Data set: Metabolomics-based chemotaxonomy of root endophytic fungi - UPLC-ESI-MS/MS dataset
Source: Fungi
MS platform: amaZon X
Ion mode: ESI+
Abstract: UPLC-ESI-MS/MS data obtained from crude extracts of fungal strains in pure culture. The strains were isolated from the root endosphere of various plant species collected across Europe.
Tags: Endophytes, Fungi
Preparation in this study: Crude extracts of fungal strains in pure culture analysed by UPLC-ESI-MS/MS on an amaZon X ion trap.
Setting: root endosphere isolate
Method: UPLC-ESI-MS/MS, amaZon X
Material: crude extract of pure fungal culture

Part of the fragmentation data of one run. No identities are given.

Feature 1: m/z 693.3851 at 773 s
Mass & Abundance \\
676.5222 & 348 \\
663.3514 & 999 \\
634.6780 & 383 \\
617.3658 & 311 \\
612.0974 & 350 \\
610.3378 & 391 \\
580.2543 & 448 \\
568.2405 & 414 \\
553.2404 & 320 \\
522.1813 & 379 \\
517.0234 & 363 \\
490.1469 & 493 \\
468.1471 & 559 \\
438.3033 & 421 \\
411.1156 & 333 \\
368.9905 & 410 \\
365.1467 & 290 \\
332.9266 & 278 \\

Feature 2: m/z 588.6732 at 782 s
Mass & Abundance \\
571.3347 & 145 \\
570.2649 & 999 \\
569.1968 & 92 \\
561.3638 & 205 \\
560.4033 & 124 \\
560.1508 & 226 \\
552.4189 & 79 \\
543.2748 & 53 \\
542.5422 & 89 \\
525.2277 & 103 \\
524.3029 & 124 \\
372.0531 & 51 \\
329.9738 & 136 \\
300.1353 & 137 \\
288.0640 & 45 \\
282.1979 & 101 \\
240.0528 & 44 \\
185.8655 & 45 \\

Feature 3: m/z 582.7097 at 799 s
Mass & Abundance \\
565.2985 & 165 \\
564.2729 & 332 \\
547.2083 & 138 \\
546.3140 & 196 \\
479.2874 & 66 \\
312.0024 & 39 \\
311.2651 & 64 \\
298.1476 & 149 \\
295.1199 & 165 \\
294.1180 & 999 \\
288.9326 & 61 \\
287.9769 & 116 \\
282.9594 & 46 \\
277.1726 & 95 \\
276.1466 & 87 \\
259.1010 & 179 \\
205.1213 & 48 \\
175.0452 & 46 \\

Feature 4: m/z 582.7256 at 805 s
Mass & Abundance \\
566.6144 & 76 \\
565.3152 & 170 \\
565.0537 & 194 \\
564.2943 & 491 \\
529.3340 & 134 \\
505.2094 & 234 \\
497.0831 & 48 \\
444.2346 & 431 \\
416.2078 & 48 \\
402.8291 & 46 \\
324.0535 & 354 \\
312.0833 & 56 \\
311.0551 & 422 \\
298.3380 & 86 \\
294.1926 & 999 \\
293.7103 & 87 \\
285.0218 & 85 \\
276.3339 & 99 \\

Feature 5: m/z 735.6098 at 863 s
Mass & Abundance \\
656.1813 & 211 \\
655.2377 & 224 \\
654.5380 & 333 \\
654.2767 & 338 \\
653.4626 & 359 \\
561.3344 & 196 \\
534.0226 & 188 \\
525.3351 & 284 \\
521.1870 & 229 \\
520.1688 & 999 \\
519.0640 & 443 \\
503.2109 & 438 \\
502.8032 & 349 \\
502.2033 & 425 \\
501.8982 & 195 \\
501.2406 & 577 \\
453.1890 & 228 \\
271.1032 & 194 \\

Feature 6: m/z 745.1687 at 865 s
Mass & Abundance \\
665.3938 & 123 \\
664.3416 & 539 \\
663.3821 & 999 \\
609.2755 & 38 \\
608.3929 & 50 \\
608.2135 & 63 \\
607.2949 & 174 \\

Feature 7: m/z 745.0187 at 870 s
Mass & Abundance \\
665.3640 & 177 \\
664.3468 & 414 \\
663.3956 & 999 \\
608.3126 & 83 \\
607.2627 & 79 \\

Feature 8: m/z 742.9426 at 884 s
Mass & Abundance \\
665.3541 & 70 \\
664.3857 & 280 \\
663.3904 & 999 \\
608.2766 & 70 \\
607.2381 & 144 \\

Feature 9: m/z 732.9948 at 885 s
Mass & Abundance \\
655.3043 & 52 \\
655.0213 & 48 \\
654.3484 & 579 \\
653.3044 & 999 \\
652.8584 & 102 \\
533.0450 & 63 \\
517.1447 & 34 \\

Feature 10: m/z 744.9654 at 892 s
Mass & Abundance \\
676.5222 & 37 \\
667.2719 & 32 \\
666.5823 & 75 \\
665.4123 & 288 \\
664.7910 & 69 \\
664.3737 & 999 \\
663.7629 & 53 \\
663.4764 & 611 \\
609.2222 & 64 \\
608.2635 & 245 \\
607.2838 & 151 \\
489.0250 & 61 \\

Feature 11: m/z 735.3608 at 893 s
Mass & Abundance \\
733.4289 & 64 \\
689.2007 & 139 \\
677.3654 & 64 \\
666.3980 & 49 \\
656.2654 & 104 \\
655.2950 & 193 \\
654.3496 & 999 \\
654.0606 & 568 \\
653.3226 & 62 \\
637.3348 & 133 \\
561.4907 & 68 \\
534.0533 & 64 \\
533.3439 & 79 \\
438.1469 & 104 \\
390.0244 & 102 \\
377.1466 & 85 \\
376.0531 & 54 \\
258.8969 & 51 \\

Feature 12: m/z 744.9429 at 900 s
Mass & Abundance \\
700.4283 & 45 \\
665.3392 & 166 \\
664.3898 & 999 \\
663.4293 & 125 \\
663.1785 & 59 \\
642.5231 & 46 \\
636.2729 & 68 \\
619.6471 & 41 \\
611.4591 & 44 \\
608.2528 & 223 \\
607.2125 & 40 \\
604.0530 & 56 \\
602.3354 & 67 \\
596.2103 & 71 \\
550.9591 & 58 \\
515.4285 & 77 \\
404.0227 & 54 \\
316.7744 & 45 \\

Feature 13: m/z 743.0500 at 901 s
Mass & Abundance \\
675.3098 & 31 \\
665.3465 & 180 \\
664.3203 & 291 \\
663.3808 & 999 \\
608.1664 & 114 \\
607.3741 & 56 \\
607.1656 & 103 \\
585.1622 & 62 \\
571.3969 & 37 \\
570.1155 & 32 \\
243.0219 & 44 \\

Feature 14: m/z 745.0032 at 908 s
Mass & Abundance \\
743.3652 & 97 \\
725.3864 & 326 \\
698.8042 & 132 \\
667.3314 & 640 \\
667.0207 & 197 \\
666.3681 & 156 \\
665.2821 & 379 \\
664.7145 & 172 \\
664.3931 & 999 \\
664.0238 & 134 \\
663.3343 & 85 \\
661.6461 & 99 \\
659.2410 & 121 \\
649.6165 & 281 \\
610.1780 & 122 \\
608.2612 & 354 \\
515.3029 & 89 \\
368.1186 & 187 \\

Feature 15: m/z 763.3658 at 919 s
Mass & Abundance \\
684.3734 & 38 \\
683.4133 & 73 \\
682.2888 & 489 \\
681.7861 & 42 \\
681.3416 & 999 \\
680.5433 & 44 \\
663.4308 & 67 \\
561.1492 & 71 \\
548.3097 & 169 \\
547.9275 & 46 \\
547.2516 & 479 \\
545.2355 & 67 \\
543.2039 & 61 \\
531.3101 & 60 \\
530.2136 & 303 \\
529.2365 & 683 \\
414.1554 & 62 \\
413.1466 & 273 \\

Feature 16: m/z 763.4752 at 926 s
Mass & Abundance \\
743.6212 & 280 \\
727.7243 & 230 \\
721.4593 & 219 \\
705.3656 & 289 \\
684.3615 & 257 \\
683.4202 & 454 \\
682.4242 & 999 \\
681.3668 & 205 \\
680.8970 & 286 \\
679.4441 & 170 \\
664.5844 & 489 \\
655.4604 & 318 \\
530.2915 & 966 \\
529.3694 & 254 \\
528.9622 & 225 \\
482.9907 & 200 \\
414.1799 & 140 \\
413.0850 & 287 \\

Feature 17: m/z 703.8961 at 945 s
Mass & Abundance \\
685.3035 & 102 \\
684.5215 & 207 \\
624.0842 & 309 \\
623.2752 & 88 \\
622.5835 & 56 \\
621.6468 & 105 \\
571.3345 & 210 \\
570.3781 & 175 \\
570.0912 & 164 \\
569.5135 & 104 \\
569.3287 & 167 \\
569.1853 & 564 \\
563.3342 & 140 \\
419.0490 & 999 \\
376.9906 & 82 \\
283.0852 & 128 \\
281.1467 & 120 \\
214.9601 & 89 \\

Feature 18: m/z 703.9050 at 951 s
Mass & Abundance \\
676.0215 & 615 \\
662.2097 & 546 \\
623.3040 & 128 \\
621.3921 & 100 \\
618.3661 & 541 \\
587.3025 & 408 \\
569.3933 & 54 \\
569.0876 & 999 \\
563.2705 & 303 \\
521.2714 & 429 \\
503.2708 & 180 \\
480.9590 & 718 \\
426.1155 & 270 \\
420.2117 & 500 \\
418.9587 & 172 \\

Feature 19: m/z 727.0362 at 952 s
Mass & Abundance \\
725.5339 & 224 \\
683.2882 & 244 \\
682.2442 & 254 \\
682.0262 & 96 \\
681.3497 & 707 \\
680.3365 & 117 \\
646.0226 & 87 \\
644.7051 & 102 \\
644.4735 & 151 \\
644.2755 & 171 \\
643.9520 & 95 \\
643.2932 & 999 \\
642.8170 & 109 \\
641.2623 & 103 \\
588.2405 & 87 \\
545.0847 & 150 \\
413.2141 & 199 \\
410.0843 & 136 \\

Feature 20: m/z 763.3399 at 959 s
Mass & Abundance \\
761.7479 & 39 \\
761.5529 & 81 \\
721.4282 & 130 \\
684.0884 & 88 \\
683.5615 & 197 \\
683.2776 & 313 \\
682.4755 & 350 \\
682.1136 & 999 \\
681.3863 & 283 \\
677.4905 & 220 \\
670.3965 & 181 \\
658.4909 & 111 \\
623.2402 & 128 \\
592.3951 & 44 \\
589.2728 & 62 \\
507.2079 & 40 \\
479.2097 & 147 \\
434.1159 & 83 \\

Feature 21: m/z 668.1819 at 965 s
Mass & Abundance \\
588.3615 & 134 \\
587.3182 & 618 \\
586.3260 & 999 \\

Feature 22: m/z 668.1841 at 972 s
Mass & Abundance \\
652.6155 & 40 \\
606.1779 & 103 \\
588.2972 & 271 \\
587.3266 & 999 \\
586.8048 & 54 \\
586.3242 & 529 \\
471.1779 & 34 \\
427.0533 & 60 \\
391.9914 & 35 \\
332.0527 & 52 \\
286.8967 & 78 \\

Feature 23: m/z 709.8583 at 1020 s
Mass & Abundance \\
696.2809 & 188 \\
695.3245 & 438 \\
694.2426 & 452 \\
693.2639 & 999 \\
677.2032 & 37 \\
664.3522 & 75 \\
663.4595 & 103 \\
656.2595 & 37 \\
655.1928 & 161 \\
654.2184 & 40 \\
653.2006 & 157 \\
632.3433 & 48 \\
631.3250 & 70 \\
608.4298 & 50 \\
571.1681 & 46 \\
523.0287 & 43 \\
487.0132 & 42 \\
446.9461 & 87 \\

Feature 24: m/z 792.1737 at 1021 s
Mass & Abundance \\
712.2952 & 98 \\
711.3007 & 500 \\
710.2766 & 424 \\
709.3238 & 999 \\

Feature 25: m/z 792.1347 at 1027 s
Mass & Abundance \\
712.2437 & 80 \\
711.3428 & 579 \\
710.3077 & 397 \\
709.3315 & 999 \\

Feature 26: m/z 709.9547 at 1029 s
Mass & Abundance \\
696.2509 & 281 \\
695.2814 & 779 \\
694.2587 & 548 \\
693.2705 & 999 \\
655.5044 & 44 \\
655.1719 & 105 \\
654.2251 & 73 \\
653.2289 & 162 \\
632.3607 & 44 \\
631.3399 & 45 \\
607.3174 & 58 \\
573.1694 & 56 \\
520.9250 & 49 \\
519.2095 & 64 \\
489.0167 & 47 \\
448.0224 & 47 \\
446.8854 & 73 \\
384.9597 & 70 \\

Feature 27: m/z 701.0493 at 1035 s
Mass & Abundance \\
684.6304 & 140 \\
683.7372 & 179 \\
683.5253 & 381 \\
682.7979 & 97 \\
682.5755 & 999 \\
665.5866 & 36 \\
664.5212 & 158 \\
646.4895 & 57 \\
282.2128 & 33 \\

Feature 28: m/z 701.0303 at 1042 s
Mass & Abundance \\
684.4943 & 112 \\
683.5539 & 539 \\
682.7119 & 266 \\
682.5237 & 999 \\
665.6326 & 43 \\
665.4880 & 52 \\
664.5734 & 86 \\
663.7538 & 33 \\
634.7150 & 101 \\
601.4609 & 31 \\
383.2092 & 32 \\
282.0914 & 55 \\
